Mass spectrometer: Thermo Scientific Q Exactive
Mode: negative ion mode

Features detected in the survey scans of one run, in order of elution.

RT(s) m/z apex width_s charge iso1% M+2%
150 269.212 3.6e5 6 1 15 -
150 164.035 1.6e5 5 - - -
150 91.022 1.5e5 3 - - -
150 265.181 1.3e5 5 - - -
150 190.949 1.3e5 5 - - -
150 278.001 4.4e4 23 - - -
150 149.009 2.3e5 13 - - -
150 188.951 2.1e5 5 - - -
150 221.082 1.9e5 6 - - -
150 120.045 9.1e4 5 - - -
150 213.015 9.0e4 12 - - -
150 698.286 8.2e4 2 - - -
150 99.926 7.3e4 8 - - -
150 225.062 6.3e4 12 - - -
150 234.158 5.7e4 10 - - -
150 87.003 4.7e4 34 - - -
150 210.932 4.6e4 6 - - -
150 255.197 3.7e4 4 - - -
151 473.384 3.9e5 5 1 31 -
151 113.024 3.0e5 5 - - -
151 105.989 2.8e5 43 - - -
151 110.958 2.1e5 26 - - -
151 539.252 1.9e5 6 - - -
151 365.118 1.6e5 3 - - -
151 221.155 1.2e5 3 - - -
151 115.004 1.0e5 16 - - -
151 339.327 1.0e5 5 - - -
151 127.004 9.6e4 5 - - -
151 166.040 9.4e4 8 - - -
151 395.244 8.9e4 6 - - -
151 122.024 8.0e4 8 - - -
151 100.934 7.4e4 5 - - -
151 524.270 7.2e4 3 - - -
151 315.137 6.4e4 3 - - -
151 447.064 6.4e4 4 - - -
151 132.923 6.1e4 4 - - -
151 396.349 5.6e4 6 - - -
151 93.001 5.4e4 5 - - -
151 112.972 5.1e4 4 - - -
151 279.164 5.0e4 7 - - -
151 503.269 4.7e4 4 - - -
151 116.921 4.4e4 4 - - -
151 119.976 4.1e4 11 - - -
151 182.118 4.1e4 5 - - -
151 420.250 3.9e5 4 1 27 -
151 501.416 2.5e5 8 1 28 -
151 314.078 2.5e5 4 - - -
151 498.274 2.1e5 4 - - -
151 299.259 2.1e5 5 - - -
151 211.134 2.0e5 4 - - -
151 142.917 1.8e5 5 - - -
151 373.045 1.5e5 5 - - -
151 156.991 1.0e5 69 - - -
151 448.328 9.9e4 3 - - -
151 95.952 7.8e4 11 - - -
151 374.476 7.6e4 4 - - -
151 402.294 6.8e4 7 - - -
151 419.604 6.6e4 2 - - -
152 467.244 3.6e5 5 1 37 -
152 431.337 2.7e5 8 1 38 -
152 283.114 2.3e5 3 - - -
152 421.309 2.0e5 7 - - -
152 215.119 1.9e5 6 - - -
152 137.987 1.6e5 7 - - -
152 252.884 1.5e5 3 - - -
152 80.894 1.5e5 2 - - -
152 613.542 1.5e5 3 - - -
152 254.882 1.5e5 4 - - -
152 517.202 1.2e5 3 - - -
152 218.896 1.2e5 6 - - -
152 475.328 1.0e5 3 - - -
152 374.014 9.6e4 5 - - -
152 529.447 8.6e4 2 - - -
152 434.556 6.4e4 2 - - -
152 390.051 3.1e5 3 - - -
152 179.035 2.8e5 5 - - -
152 405.313 2.5e5 6 - - -
152 208.935 2.3e5 6 - - -
152 457.226 2.3e5 10 1 42 -
152 436.245 2.1e5 8 - - -
152 792.575 1.6e5 3 1 40 -
152 465.258 1.4e5 5 - - -
152 487.363 1.4e5 6 - - -
152 725.602 1.3e5 2 - - -
152 250.003 4.6e4 5 - - -
153 257.239 2.8e5 3 - - -
153 180.827 1.2e5 3 - - -
153 368.216 1.0e5 6 - - -
153 95.976 5.9e4 11 - - -
153 142.020 5.8e4 66 - - -
153 168.981 5.6e4 7 - - -
153 401.291 4.2e5 10 - - -
153 240.059 3.4e5 5 - - -
153 255.363 2.7e5 3 - - -
153 421.227 2.7e5 14 - - -
153 182.825 2.3e5 4 - - -
153 166.984 1.3e5 7 - - -
153 415.307 1.3e5 7 - - -
154 404.301 3.2e5 8 - - -
154 715.610 2.1e5 7 1 66 -
154 722.599 2.1e5 7 - - -
154 184.823 1.7e5 4 - - -
154 253.145 1.5e5 4 - - -
154 156.103 5.4e4 13 - - -
155 376.271 4.1e5 7 - - -
155 372.275 3.9e5 6 - - -
155 400.306 3.2e5 7 - - -
155 100.737 3.2e5 7 - - -
155 688.582 2.5e5 6 - - -
155 417.418 2.2e5 8 - - -
155 669.163 2.1e5 3 - - -
155 377.281 2.0e5 9 - - -
155 271.228 1.9e5 6 - - -
155 225.025 1.9e5 4 - - -
155 269.249 1.8e5 4 - - -
155 421.334 7.5e4 3 - - -
155 100.869 7.2e4 8 - - -
155 100.856 6.1e4 7 - - -
155 165.894 3.2e5 7 - - -
155 361.064 2.3e5 7 - - -
155 209.154 6.7e4 4 - - -
155 94.083 5.8e4 7 - - -
155 140.986 5.2e4 5 - - -
156 163.896 3.7e5 7 - - -
156 164.035 1.9e5 13 - - -
156 747.599 1.4e5 5 - - -
156 149.024 1.4e5 5 - - -
156 393.528 7.0e4 6 - - -
156 333.091 3.7e5 5 - - -
156 214.108 3.1e5 7 - - -
156 511.220 2.1e5 10 - - -
156 78.941 1.8e5 4 - - -
156 660.550 1.4e5 4 - - -
156 763.520 7.0e4 6 - - -
156 120.045 5.5e4 11 - - -
156 441.231 5.4e4 6 - - -
156 112.999 5.0e4 4 - - -
157 297.244 4.1e5 7 - - -
157 192.049 2.6e5 5 - - -
157 224.028 2.2e5 8 - - -
157 80.940 2.1e5 5 - - -
157 371.281 1.7e5 6 - - -
157 655.551 1.1e5 4 - - -
157 255.364 3.7e5 5 - - -
157 390.043 3.1e5 5 - - -
157 373.260 3.1e5 8 - - -
157 298.943 3.0e5 11 - - -
157 96.960 2.0e5 6 - - -
157 487.400 1.6e5 4 - - -
157 496.239 1.6e5 5 - - -
157 449.173 1.5e5 6 - - -
157 97.450 1.5e5 7 - - -
157 451.206 1.3e5 5 - - -
157 453.204 1.3e5 6 - - -
157 267.090 1.3e5 9 - - -
157 223.134 1.2e5 8 - - -
157 215.010 6.0e4 41 - - -
157 77.934 4.5e4 4 - - -
158 659.547 2.5e5 6 - - -
158 297.047 2.0e5 7 - - -
158 451.306 1.8e5 5 - - -
158 443.223 1.5e5 3 - - -
158 326.188 1.4e5 11 - - -
158 407.257 1.4e5 6 - - -
158 100.986 1.3e5 9 - - -
158 309.174 1.2e5 9 - - -
158 266.078 1.0e5 6 - - -
158 447.064 9.1e4 4 - - -
158 361.481 8.9e4 4 - - -
158 136.991 8.7e4 4 - - -
158 142.996 4.6e4 12 - - -
159 413.197 2.3e5 5 - - -
159 470.243 2.3e5 11 - - -
159 293.179 1.8e5 14 - - -
159 512.268 1.5e5 5 - - -
159 347.244 1.1e5 6 - - -
159 196.073 8.8e4 77 - - -
159 84.009 8.5e4 7 - - -
159 390.206 7.5e4 8 - - -
159 298.247 5.0e4 4 - - -
159 159.066 4.8e4 15 - - -
159 158.912 4.5e4 3 - - -
159 163.076 4.2e5 5 - - -
159 279.124 1.7e5 3 - - -
159 461.348 1.4e5 5 - - -
159 489.171 1.3e5 12 - - -
159 137.987 1.1e5 6 - - -
159 212.129 9.4e4 5 - - -
159 144.975 8.1e4 6 - - -
159 215.015 7.7e4 19 - - -
159 156.998 7.3e4 4 - - -
159 430.197 7.3e4 3 - - -
160 333.229 2.1e5 5 - - -
160 100.934 1.1e5 7 - - -
160 299.026 9.9e4 11 - - -
160 116.921 9.2e4 6 - - -
160 127.003 8.2e4 3 - - -
160 127.076 7.6e4 54 - - -
160 361.041 7.4e4 6 - - -
160 340.203 7.4e4 22 - - -
